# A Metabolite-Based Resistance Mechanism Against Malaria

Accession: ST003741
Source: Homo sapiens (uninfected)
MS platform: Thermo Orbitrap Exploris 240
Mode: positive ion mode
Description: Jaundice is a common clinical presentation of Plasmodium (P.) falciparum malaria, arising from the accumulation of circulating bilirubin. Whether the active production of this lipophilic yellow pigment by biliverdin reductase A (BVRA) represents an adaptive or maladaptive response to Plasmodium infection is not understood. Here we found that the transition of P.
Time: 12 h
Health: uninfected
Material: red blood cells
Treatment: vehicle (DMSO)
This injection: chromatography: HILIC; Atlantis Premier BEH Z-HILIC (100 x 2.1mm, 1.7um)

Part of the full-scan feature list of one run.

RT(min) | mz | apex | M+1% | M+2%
17.56 | 113.107 | 5.3e5 | - | -
17.56 | 194.117 | 2.9e5 | - | -
17.56 | 100.112 | 2.1e5 | - | -
17.56 | 184.181 | 2.0e5 | 13 | -
17.56 | 157.133 | 1.2e5 | - | -
17.58 | 115.123 | 6.3e5 | 7 | -
17.58 | 88.075 | 3.0e5 | - | -
17.58 | 139.123 | 2.5e5 | - | -
17.58 | 116.107 | 1.4e5 | - | -
17.58 | 846.163 | 6.7e4 | - | -
17.60 | 75.093 | 8.5e4 | - | -
17.60 | 144.138 | 6.6e4 | - | -
17.63 | 182.165 | 1.1e5 | - | -
17.63 | 117.139 | 7.4e4 | - | -
17.66 | 194.117 | 2.7e5 | - | -
17.72 | 72.081 | 2.7e5 | - | -
17.74 | 145.170 | 6.3e4 | - | -
17.83 | 114.066 | 2.9e5 | - | -
17.86 | 167.154 | 2.4e5 | - | -
17.92 | 102.128 | 4.0e5 | - | -
17.92 | 114.066 | 2.8e5 | - | -
18.15 | 194.117 | 1.9e5 | - | -
18.29 | 74.095 | 2.6e5 | - | -
18.37 | 194.117 | 1.5e5 | - | -
18.52 | 194.117 | 1.4e5 | - | -
18.70 | 194.117 | 1.3e5 | - | -
18.97 | 194.117 | 1.5e5 | - | -
19.01 | 114.066 | 3.3e5 | - | -
19.27 | 85.076 | 1.5e5 | - | -
19.36 | 194.117 | 1.6e5 | - | -
19.52 | 74.098 | 6.6e4 | - | -
19.63 | 194.117 | 1.5e5 | - | -
19.64 | 60.044 | 4.9e5 | - | -
19.76 | 194.117 | 1.6e5 | - | -
